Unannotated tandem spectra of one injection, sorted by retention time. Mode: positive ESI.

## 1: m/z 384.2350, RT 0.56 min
199.089 : 4.2, 227.062 : 4.0,
322.165 : 5.6, 323.157 : 3.6,
324.291 : 8.0, 338.215 : 5.3,
339.156 : 4.6, 340.141 : 10.5,
341.102 : 5.7, 348.219 : 11.0,
349.259 : 12.6, 356.190 : 6.3,
361.980 : 4.9, 365.234 : 14.2,
366.215 : 100.0, 367.164 : 55.9,
374.943 : 10.5, 375.979 : 7.0

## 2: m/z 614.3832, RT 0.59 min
357.045 : 12.7, 358.039 : 7.1,
359.089 : 8.3, 553.383 : 7.1,
561.405 : 10.0, 570.294 : 14.6,
571.319 : 10.1, 578.201 : 14.5,
579.309 : 21.3, 584.132 : 6.7,
596.358 : 92.6, 597.412 : 100.0,
599.996 : 9.1, 601.429 : 12.5,
602.266 : 6.7, 604.618 : 10.0,
605.704 : 70.6, 606.392 : 25.3

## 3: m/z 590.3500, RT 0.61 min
427.297 : 5.5, 441.357 : 4.2,
528.133 : 5.9, 529.174 : 4.2,
530.246 : 4.9, 537.317 : 5.7,
545.404 : 4.8, 546.254 : 8.4,
547.268 : 4.5, 554.272 : 15.4,
555.326 : 23.4, 559.525 : 5.1,
561.654 : 5.2, 568.054 : 4.2,
572.313 : 74.5, 573.339 : 100.0,
581.179 : 12.9, 581.833 : 12.1

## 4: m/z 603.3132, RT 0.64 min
265.239 : 13.1, 319.291 : 7.3,
341.358 : 6.0, 505.372 : 14.5,
531.221 : 6.5, 543.327 : 10.5,
550.484 : 6.0, 557.155 : 6.3,
559.148 : 17.8, 560.311 : 6.7,
566.459 : 6.6, 567.374 : 18.4,
568.330 : 19.3, 585.267 : 100.0,
586.325 : 45.5, 593.294 : 17.0,
594.423 : 38.0, 595.320 : 6.2

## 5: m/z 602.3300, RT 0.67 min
384.464 : 6.1, 470.215 : 6.1,
504.324 : 8.9, 523.580 : 5.2,
540.306 : 6.7, 542.335 : 5.8,
543.337 : 8.2, 549.410 : 7.5,
558.340 : 14.7, 566.226 : 10.2,
567.322 : 35.4, 579.842 : 7.7,
584.295 : 100.0, 585.312 : 67.2,
590.625 : 28.5, 591.707 : 5.8,
593.188 : 25.4, 593.944 : 19.1

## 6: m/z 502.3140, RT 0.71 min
361.208 : 56.8, 415.162 : 30.0,
431.278 : 4.1, 440.170 : 5.7,
441.342 : 5.9, 442.183 : 5.3,
457.434 : 5.5, 458.295 : 7.0,
459.250 : 15.1, 466.173 : 9.4,
467.295 : 9.6, 472.248 : 4.1,
484.244 : 79.1, 485.251 : 100.0,
486.322 : 6.8, 492.573 : 4.4,
493.529 : 19.4, 496.170 : 4.6

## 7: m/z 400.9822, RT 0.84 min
201.031 : 6.8, 227.103 : 8.9,
257.180 : 7.1, 283.269 : 7.7,
299.133 : 19.1, 300.157 : 33.3,
301.168 : 25.8, 311.205 : 8.4,
341.157 : 10.6, 357.081 : 14.2,
365.221 : 15.0, 369.356 : 6.6,
373.093 : 6.6, 382.337 : 29.2,
383.215 : 100.0, 384.245 : 33.0,
385.952 : 25.0, 392.181 : 38.2

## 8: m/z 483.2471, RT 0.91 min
171.030 : 9.5, 199.070 : 7.2,
227.062 : 24.5, 385.038 : 4.7,
397.286 : 5.4, 415.206 : 83.5,
423.267 : 10.5, 437.210 : 4.6,
439.152 : 13.3, 441.283 : 4.6,
447.218 : 8.4, 453.071 : 5.8,
455.301 : 4.6, 465.120 : 100.0,
466.261 : 33.5, 467.324 : 4.6,
474.265 : 7.4, 474.948 : 4.5

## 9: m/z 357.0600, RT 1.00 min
91.057 : 12.2, 92.057 : 3.1,
93.054 : 3.4, 108.044 : 16.7,
157.013 : 2.5, 161.847 : 2.7,
192.883 : 2.3, 201.236 : 3.0,
214.055 : 2.4, 245.078 : 6.3,
268.995 : 5.6, 270.976 : 5.1,
285.008 : 25.0, 286.008 : 19.2,
287.005 : 100.0, 306.304 : 2.5,
339.368 : 2.3, 357.065 : 83.3

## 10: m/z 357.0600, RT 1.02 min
115.061 : 12.0, 133.134 : 6.4,
227.068 : 10.4, 245.130 : 44.8,
267.056 : 21.0, 268.988 : 38.9,
283.212 : 9.5, 287.178 : 7.3,
297.095 : 6.2, 321.208 : 7.3,
322.155 : 9.1, 327.050 : 7.8,
338.229 : 11.7, 339.140 : 100.0,
340.047 : 35.2, 341.096 : 10.0,
347.881 : 10.7, 349.133 : 8.1

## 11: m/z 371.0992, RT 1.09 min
91.057 : 13.7, 95.085 : 2.1,
101.060 : 3.4, 111.044 : 3.3,
129.054 : 2.9, 149.044 : 5.9,
200.810 : 2.3, 218.032 : 2.1,
266.998 : 8.9, 268.261 : 10.9,
268.976 : 7.5, 281.050 : 7.1,
285.008 : 100.0, 299.059 : 8.3,
326.229 : 2.1, 355.067 : 6.8

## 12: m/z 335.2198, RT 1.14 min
102.058 : 4.4, 149.023 : 9.9,
178.080 : 4.2, 270.320 : 4.2,
335.218 : 100.0

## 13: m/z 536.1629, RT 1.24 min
149.044 : 43.2, 167.054 : 13.3,
221.083 : 9.2, 223.062 : 9.0,
225.041 : 3.2, 239.094 : 5.2,
281.050 : 63.9, 299.060 : 100.0,
326.964 : 3.3, 341.016 : 7.0,
344.974 : 25.9, 359.026 : 14.2,
415.034 : 35.6, 520.915 : 7.6

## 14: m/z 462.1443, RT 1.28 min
342.275 : 2.3, 345.340 : 2.1,
402.128 : 2.3, 418.169 : 2.1,
420.180 : 2.7, 426.197 : 3.6,
427.179 : 3.3, 431.403 : 3.9,
434.447 : 2.3, 443.522 : 3.5,
444.129 : 25.8, 445.103 : 100.0,
446.298 : 2.9, 453.654 : 5.6

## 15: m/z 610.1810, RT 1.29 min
91.057 : 3.5, 149.044 : 13.0,
167.054 : 3.8, 221.083 : 23.0,
225.041 : 2.7, 239.093 : 12.7,
268.976 : 2.1, 281.049 : 11.4,
285.008 : 34.8, 299.060 : 21.7,
344.974 : 5.4, 355.068 : 100.0,
400.982 : 8.6, 415.036 : 7.1,
418.993 : 8.1, 425.323 : 2.9

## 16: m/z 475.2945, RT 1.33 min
363.121 : 7.5, 377.340 : 2.7,
415.266 : 3.4, 416.219 : 18.8,
419.232 : 100.0, 431.220 : 2.1,
457.245 : 13.5, 458.234 : 5.2,
466.155 : 3.6

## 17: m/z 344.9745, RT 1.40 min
241.280 : 2.4, 249.173 : 2.5,
271.046 : 4.6, 273.238 : 2.1,
287.340 : 3.2, 288.310 : 3.4,
299.312 : 2.1, 301.270 : 3.2,
309.161 : 3.9, 313.224 : 3.4,
315.027 : 3.1, 326.104 : 11.3,
327.109 : 100.0, 328.101 : 8.4,
329.030 : 9.3, 336.020 : 3.7

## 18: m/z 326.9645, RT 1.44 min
95.085 : 2.1, 98.984 : 75.9,
109.101 : 1.8, 120.047 : 2.0,
133.085 : 2.5, 153.069 : 6.9,
171.080 : 1.5, 174.991 : 7.2,
228.093 : 2.6, 229.101 : 2.7,
233.035 : 14.3, 251.045 : 6.2,
268.976 : 3.2, 285.007 : 5.5,
308.060 : 6.8, 309.059 : 2.5,
311.942 : 1.5, 326.961 : 100.0

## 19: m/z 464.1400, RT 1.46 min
100.877 : 23.7, 123.055 : 41.3,
135.154 : 28.8, 197.018 : 31.3,
244.842 : 24.9, 334.311 : 29.3,
361.830 : 27.5, 404.935 : 100.0,
411.003 : 30.0, 445.999 : 41.6

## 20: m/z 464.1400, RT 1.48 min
123.022 : 4.0, 197.021 : 5.8,
348.055 : 3.7, 392.005 : 5.9,
402.098 : 5.6, 403.186 : 4.0,
404.166 : 4.7, 415.463 : 6.3,
420.434 : 5.2, 429.241 : 11.4,
434.200 : 3.8, 445.250 : 4.9,
446.137 : 81.8, 447.172 : 100.0,
447.978 : 3.9, 455.133 : 31.1,
456.010 : 7.5, 458.049 : 3.8

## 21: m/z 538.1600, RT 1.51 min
149.044 : 66.7, 151.040 : 19.9,
167.054 : 20.5, 221.083 : 13.3,
223.063 : 14.2, 281.049 : 56.9,
282.050 : 21.9, 283.047 : 54.7,
299.060 : 93.1, 300.061 : 36.0,
301.057 : 100.0, 344.973 : 17.2,
346.972 : 30.9, 361.024 : 18.3,
417.032 : 55.4, 460.950 : 15.9,
521.916 : 35.3, 522.911 : 20.5

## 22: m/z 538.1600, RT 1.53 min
281.089 : 7.1, 282.099 : 3.5,
283.060 : 11.0, 353.296 : 2.9,
433.235 : 4.1, 494.248 : 2.2,
503.218 : 2.1, 505.101 : 34.8,
519.302 : 4.0, 520.161 : 19.8,
521.122 : 100.0, 522.085 : 2.4,
529.579 : 4.4

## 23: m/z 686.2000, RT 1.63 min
340.978 : 5.5, 343.062 : 14.7,
354.980 : 13.3, 356.085 : 4.9,
356.990 : 13.9, 357.920 : 5.1,
429.157 : 50.0, 430.116 : 36.5,
431.054 : 100.0, 487.380 : 5.5,
588.447 : 5.3, 642.343 : 5.7,
651.518 : 10.3, 655.936 : 4.6,
660.147 : 6.9, 668.270 : 22.2,
669.271 : 26.3, 674.497 : 50.7

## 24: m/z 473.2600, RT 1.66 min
207.062 : 5.6, 359.040 : 5.4,
391.012 : 6.2, 396.676 : 6.5,
399.216 : 5.1, 408.947 : 5.9,
411.204 : 9.5, 413.099 : 22.3,
416.242 : 12.5, 417.234 : 8.0,
429.278 : 17.4, 431.109 : 22.8,
437.261 : 6.5, 445.259 : 14.4,
451.007 : 13.0, 455.234 : 100.0,
456.157 : 40.4, 464.487 : 17.2

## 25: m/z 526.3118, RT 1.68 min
341.266 : 19.9, 385.297 : 11.4,
421.312 : 5.8, 439.237 : 2.3,
465.158 : 2.7, 466.384 : 2.5,
482.240 : 2.1, 483.159 : 2.3,
490.276 : 2.2, 491.159 : 2.7,
504.911 : 2.7, 507.514 : 9.5,
508.296 : 100.0, 509.202 : 26.5,
510.183 : 3.1, 517.660 : 15.1,
518.331 : 2.5

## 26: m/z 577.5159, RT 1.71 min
239.234 : 26.2, 265.281 : 35.9,
421.388 : 12.5, 477.179 : 11.2,
479.354 : 27.5, 503.590 : 11.7,
515.350 : 10.4, 521.367 : 10.1,
534.443 : 15.7, 541.292 : 11.5,
542.431 : 13.7, 543.161 : 18.6,
559.207 : 100.0, 560.204 : 90.4,
561.212 : 73.8, 566.078 : 48.7,
568.802 : 53.6, 569.487 : 43.3

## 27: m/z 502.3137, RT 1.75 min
361.205 : 76.3, 371.345 : 3.4,
415.283 : 27.8, 437.299 : 3.1,
439.390 : 5.1, 440.200 : 3.9,
441.226 : 3.2, 458.287 : 7.8,
459.247 : 10.5, 466.458 : 4.6,
467.302 : 4.3, 474.328 : 3.5,
484.213 : 51.1, 485.253 : 100.0,
486.074 : 4.8, 492.729 : 7.3,
493.807 : 17.1, 502.316 : 16.2

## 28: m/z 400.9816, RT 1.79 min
169.032 : 0.5, 213.052 : 0.6,
214.055 : 0.9, 267.710 : 0.6,
283.261 : 1.0, 293.345 : 0.5,
384.951 : 1.3, 385.952 : 0.7,
400.982 : 100.0

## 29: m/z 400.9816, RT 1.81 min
201.050 : 8.7, 255.112 : 8.9,
299.164 : 30.5, 300.133 : 50.3,
301.092 : 16.1, 311.364 : 9.7,
313.330 : 8.0, 327.004 : 9.1,
329.199 : 7.6, 339.189 : 10.2,
341.208 : 10.8, 355.275 : 11.1,
357.195 : 11.4, 365.231 : 22.8,
382.340 : 27.1, 383.240 : 100.0,
384.179 : 28.8, 386.003 : 26.2

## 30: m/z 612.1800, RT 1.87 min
149.044 : 17.7, 221.083 : 41.8,
222.084 : 10.9, 223.078 : 16.7,
239.093 : 22.2, 281.049 : 15.9,
285.008 : 39.6, 286.008 : 11.5,
287.004 : 27.2, 299.060 : 18.8,
301.056 : 17.0, 355.068 : 73.0,
356.067 : 35.1, 357.065 : 100.0,
402.981 : 12.5, 417.029 : 8.1,
420.989 : 11.2, 583.227 : 5.8

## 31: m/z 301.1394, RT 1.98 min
149.097 : 3.0, 171.092 : 3.7,
173.131 : 3.6, 177.068 : 6.1,
189.132 : 4.0, 213.126 : 3.1,
227.091 : 19.5, 229.163 : 5.2,
239.048 : 6.4, 240.263 : 13.5,
244.083 : 7.7, 245.128 : 10.4,
254.240 : 4.6, 255.180 : 14.6,
258.901 : 4.3, 273.286 : 5.1,
283.118 : 100.0, 284.102 : 39.5

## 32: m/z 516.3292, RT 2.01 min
355.211 : 11.1, 373.236 : 11.1,
401.262 : 8.9, 404.407 : 10.0,
415.367 : 13.9, 444.142 : 9.9,
454.307 : 10.3, 460.263 : 45.8,
472.207 : 34.7, 481.063 : 39.1,
482.222 : 10.3, 484.459 : 8.3,
488.208 : 8.2, 498.119 : 100.0,
499.224 : 80.5, 500.240 : 12.3,
507.129 : 26.0, 507.861 : 8.1

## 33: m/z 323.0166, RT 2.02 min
98.984 : 2.0, 175.002 : 0.6,
251.032 : 3.6, 252.038 : 0.5,
295.022 : 3.9, 304.022 : 12.8,
305.025 : 4.7, 323.016 : 100.0

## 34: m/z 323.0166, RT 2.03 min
167.914 : 5.8, 208.973 : 5.9,
210.834 : 21.1, 212.943 : 6.3,
225.086 : 8.9, 250.841 : 5.3,
261.293 : 4.9, 262.952 : 11.4,
267.164 : 7.8, 277.287 : 7.7,
279.089 : 9.8, 287.232 : 10.3,
288.146 : 8.9, 293.241 : 6.3,
295.164 : 10.3, 305.186 : 100.0,
306.029 : 21.4, 314.176 : 12.9

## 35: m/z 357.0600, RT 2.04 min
91.057 : 15.9, 93.054 : 3.7,
107.991 : 2.1, 108.044 : 18.9,
245.077 : 2.7, 268.995 : 5.9,
270.975 : 6.9, 285.008 : 22.3,
286.009 : 16.4, 287.005 : 100.0,
323.022 : 2.3, 357.065 : 86.9

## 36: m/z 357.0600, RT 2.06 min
115.060 : 10.5, 133.026 : 4.8,
245.185 : 14.1, 265.323 : 7.6,
267.128 : 18.0, 267.979 : 8.7,
269.012 : 32.9, 285.022 : 9.6,
295.289 : 5.3, 297.123 : 8.8,
301.098 : 8.4, 313.169 : 6.2,
321.151 : 7.8, 327.141 : 6.4,
338.211 : 12.8, 339.125 : 100.0,
340.037 : 23.4, 341.041 : 11.9

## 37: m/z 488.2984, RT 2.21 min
294.943 : 8.9, 397.269 : 6.1,
401.075 : 12.3, 415.168 : 100.0,
428.204 : 6.2, 429.235 : 9.9,
444.246 : 16.2, 452.264 : 7.7,
453.237 : 9.0, 458.151 : 6.3,
459.065 : 6.1, 461.654 : 6.7,
470.099 : 61.8, 471.183 : 46.8,
471.954 : 6.7, 477.413 : 6.4,
479.058 : 12.0, 479.905 : 19.2

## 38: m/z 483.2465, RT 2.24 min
199.214 : 6.3, 227.170 : 6.0,
277.097 : 4.5, 295.089 : 4.2,
368.818 : 5.5, 385.311 : 4.5,
415.287 : 100.0, 421.090 : 5.1,
423.221 : 6.0, 439.140 : 7.9,
447.114 : 13.0, 448.172 : 6.2,
462.443 : 7.6, 465.122 : 98.5,
466.137 : 29.7, 467.323 : 5.8,
474.190 : 12.3, 474.898 : 9.0

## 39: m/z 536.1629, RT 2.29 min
149.044 : 39.5, 167.055 : 12.9,
221.083 : 10.1, 223.062 : 9.1,
225.042 : 3.0, 239.094 : 5.0,
281.050 : 64.3, 299.060 : 100.0,
326.963 : 3.8, 341.016 : 6.7,
344.974 : 23.6, 359.027 : 14.1,
415.034 : 32.6, 520.915 : 8.3

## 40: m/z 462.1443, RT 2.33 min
345.356 : 2.8, 400.274 : 2.0,
416.345 : 2.7, 417.298 : 4.1,
418.281 : 3.4, 419.322 : 2.0,
443.438 : 4.5, 444.169 : 22.8,
445.092 : 100.0, 452.980 : 5.0,
455.916 : 2.1, 457.702 : 3.4

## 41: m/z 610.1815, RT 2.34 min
91.057 : 4.4, 149.044 : 13.0,
167.054 : 3.7, 221.083 : 24.3,
239.093 : 13.1, 268.977 : 3.3,
281.050 : 10.4, 285.008 : 33.5,
299.060 : 22.7, 344.975 : 5.9,
355.068 : 100.0, 373.079 : 2.1,
400.983 : 9.0, 415.033 : 8.8,
418.994 : 7.8, 425.324 : 3.9

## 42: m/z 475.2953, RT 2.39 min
363.202 : 13.9, 415.209 : 5.9,
416.191 : 20.6, 419.210 : 100.0,
420.100 : 2.7, 431.166 : 2.8,
457.151 : 11.6, 458.059 : 7.5,
466.484 : 7.3

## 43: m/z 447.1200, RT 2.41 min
141.132 : 2.0, 343.044 : 5.2,
403.185 : 4.3, 416.228 : 4.8,
428.334 : 3.7, 429.182 : 12.8,
430.179 : 11.4, 431.115 : 100.0,
438.671 : 3.0

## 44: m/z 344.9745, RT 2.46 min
233.010 : 3.6, 283.239 : 3.1,
284.156 : 2.8, 285.209 : 2.0,
288.157 : 2.1, 301.200 : 3.9,
309.311 : 2.5, 313.325 : 2.3,
315.062 : 2.7, 317.313 : 3.3,
326.116 : 8.1, 327.092 : 100.0,
328.174 : 8.8, 328.962 : 16.6

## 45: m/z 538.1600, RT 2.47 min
149.044 : 67.4, 151.041 : 16.0,
167.054 : 23.3, 223.063 : 11.7,
281.050 : 47.7, 282.050 : 24.0,
283.047 : 61.8, 299.060 : 90.6,
300.060 : 37.6, 301.057 : 100.0,
344.974 : 13.6, 346.972 : 35.5,
359.028 : 10.2, 361.025 : 13.9,
417.032 : 57.6, 460.949 : 20.3,
521.914 : 28.0, 522.909 : 19.2

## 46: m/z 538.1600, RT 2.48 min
280.980 : 6.4, 282.064 : 3.9,
282.982 : 13.3, 339.282 : 2.2,
353.310 : 3.5, 433.162 : 4.7,
505.073 : 33.8, 519.239 : 4.2,
520.164 : 19.6, 521.106 : 100.0,
521.810 : 5.8

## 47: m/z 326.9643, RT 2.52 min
95.085 : 1.8, 98.984 : 63.5,
109.101 : 1.5, 120.047 : 1.9,
133.086 : 1.5, 153.070 : 1.4,
174.991 : 15.2, 233.035 : 3.3,
250.998 : 1.5, 251.048 : 1.9,
268.979 : 1.7, 285.006 : 2.4,
308.060 : 3.4, 311.936 : 1.6,
326.961 : 100.0

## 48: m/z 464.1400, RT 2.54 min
102.951 : 19.7, 115.006 : 20.6,
123.055 : 100.0, 124.057 : 22.1,
135.945 : 16.9, 143.856 : 19.8,
167.131 : 16.7, 240.050 : 19.0,
266.033 : 21.3, 397.021 : 18.8,
397.054 : 16.3, 404.938 : 91.8,
431.895 : 19.5, 446.002 : 45.1

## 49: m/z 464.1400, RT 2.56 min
123.027 : 7.2, 123.969 : 7.1,
197.045 : 4.9, 396.368 : 4.8,
400.317 : 3.7, 404.152 : 10.3,
406.342 : 5.7, 415.679 : 5.0,
420.105 : 11.4, 422.899 : 4.2,
429.215 : 11.0, 436.274 : 3.7,
440.452 : 5.2, 446.221 : 100.0,
447.154 : 80.2, 452.801 : 5.8,
455.077 : 11.1, 455.839 : 10.3

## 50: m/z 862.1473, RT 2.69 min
579.385 : 8.7, 676.694 : 16.8,
677.681 : 16.1, 726.093 : 6.1,
764.523 : 7.1, 774.628 : 10.4,
777.044 : 10.9, 809.101 : 13.5,
826.417 : 12.9, 827.230 : 72.4,
833.204 : 7.7, 839.451 : 10.0,
840.893 : 11.9, 844.176 : 39.5,
845.146 : 100.0, 846.678 : 16.3,
847.282 : 6.4, 854.100 : 8.3

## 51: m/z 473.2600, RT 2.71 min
327.288 : 6.2, 357.221 : 6.2,
361.112 : 6.6, 375.223 : 9.7,
413.151 : 23.2, 416.302 : 12.1,
417.215 : 19.3, 427.173 : 7.1,
429.219 : 24.1, 431.067 : 20.5,
436.753 : 6.4, 438.077 : 9.0,
451.133 : 9.2, 455.200 : 100.0,
456.187 : 49.3, 457.241 : 6.8,
464.407 : 26.6, 465.271 : 12.8

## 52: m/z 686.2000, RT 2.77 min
341.099 : 8.5, 342.013 : 4.7,
343.025 : 18.8, 354.992 : 16.7,
357.133 : 22.5, 429.046 : 61.0,
430.076 : 40.0, 431.058 : 100.0,
446.986 : 5.2, 454.140 : 7.3,
588.444 : 8.5, 599.668 : 5.2,
642.260 : 6.1, 644.198 : 5.1,
668.152 : 28.1, 669.161 : 44.2,
670.607 : 5.1, 674.246 : 21.7

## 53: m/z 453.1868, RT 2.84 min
102.127 : 23.9, 197.784 : 6.3,
210.184 : 9.2, 241.141 : 6.5,
309.170 : 6.6, 318.930 : 6.8,
320.284 : 5.2, 364.024 : 5.7,
435.328 : 9.2, 442.435 : 5.1,
453.185 : 100.0

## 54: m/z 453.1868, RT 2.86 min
210.148 : 4.6, 341.301 : 5.3,
352.021 : 23.7, 355.305 : 8.4,
367.282 : 5.7, 393.152 : 12.0,
394.443 : 4.5, 409.155 : 15.6,
410.826 : 12.6, 417.340 : 5.9,
423.422 : 4.8, 431.363 : 6.0,
434.396 : 13.2, 435.325 : 100.0,
436.148 : 32.5, 437.042 : 7.5,
444.061 : 21.1, 444.705 : 24.0

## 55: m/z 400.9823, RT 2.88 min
200.072 : 8.1, 271.000 : 7.4,
283.187 : 12.1, 299.143 : 21.1,
300.086 : 48.0, 301.177 : 19.6,
311.205 : 12.2, 329.064 : 12.1,
339.276 : 7.7, 341.118 : 12.4,
345.106 : 7.5, 357.092 : 19.4,
365.183 : 9.3, 373.209 : 10.0,
383.255 : 100.0, 384.220 : 30.1,
385.979 : 31.5, 392.851 : 10.7

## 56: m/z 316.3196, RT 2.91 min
209.251 : 4.0, 227.271 : 4.5,
228.131 : 4.0, 255.153 : 4.6,
256.150 : 9.0, 257.039 : 8.4,
270.177 : 10.6, 273.158 : 8.2,
274.144 : 9.0, 275.109 : 8.5,
281.131 : 6.9, 285.250 : 4.0,
285.980 : 15.3, 286.955 : 4.2,
298.133 : 70.0, 299.115 : 33.1,
300.094 : 4.5, 316.317 : 100.0

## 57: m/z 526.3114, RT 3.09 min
341.265 : 22.9, 385.315 : 10.1,
421.378 : 5.1, 466.305 : 2.3,
481.582 : 2.3, 482.238 : 3.6,
483.265 : 3.2, 498.250 : 2.0,
507.374 : 5.7, 508.277 : 100.0,
509.220 : 29.9, 517.404 : 13.9,
518.294 : 6.6

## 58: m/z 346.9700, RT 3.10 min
108.044 : 100.0, 109.047 : 4.3,
124.039 : 2.4, 187.111 : 2.3,
239.079 : 5.6, 254.043 : 5.3,
268.979 : 2.6, 269.976 : 5.3,
271.956 : 2.5, 291.076 : 2.8,
311.040 : 7.5, 329.050 : 28.3,
330.086 : 2.2

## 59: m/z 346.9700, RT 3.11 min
108.094 : 18.6, 234.186 : 2.9,
239.100 : 5.4, 240.113 : 2.9,
254.101 : 5.2, 255.108 : 2.8,
273.165 : 4.1, 277.156 : 4.3,
287.142 : 3.8, 301.237 : 3.3,
303.172 : 6.0, 304.928 : 3.1,
311.328 : 9.4, 319.158 : 3.3,
328.341 : 9.2, 329.086 : 100.0,
330.129 : 10.4, 338.146 : 6.3

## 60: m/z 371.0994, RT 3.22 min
91.057 : 14.1, 111.044 : 8.0,
116.859 : 2.1, 129.054 : 4.4,
133.086 : 2.7, 149.044 : 3.8,
192.771 : 2.0, 266.997 : 6.8,
268.262 : 5.4, 268.976 : 9.4,
281.048 : 3.0, 285.008 : 100.0,
299.060 : 4.4, 307.678 : 2.1,
355.068 : 37.1, 371.101 : 10.3

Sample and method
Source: Homo sapiens
MS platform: LTQ Orbitrap Velos
Preparation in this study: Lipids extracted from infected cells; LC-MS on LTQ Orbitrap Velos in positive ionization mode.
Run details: time: 12 h post-infection; treatment: icSARS-CoV infection; material: cells; dose: MOI 5; strain: 2B4; method: lipidomics, positive ionization, LTQ Orbitrap Velos
Data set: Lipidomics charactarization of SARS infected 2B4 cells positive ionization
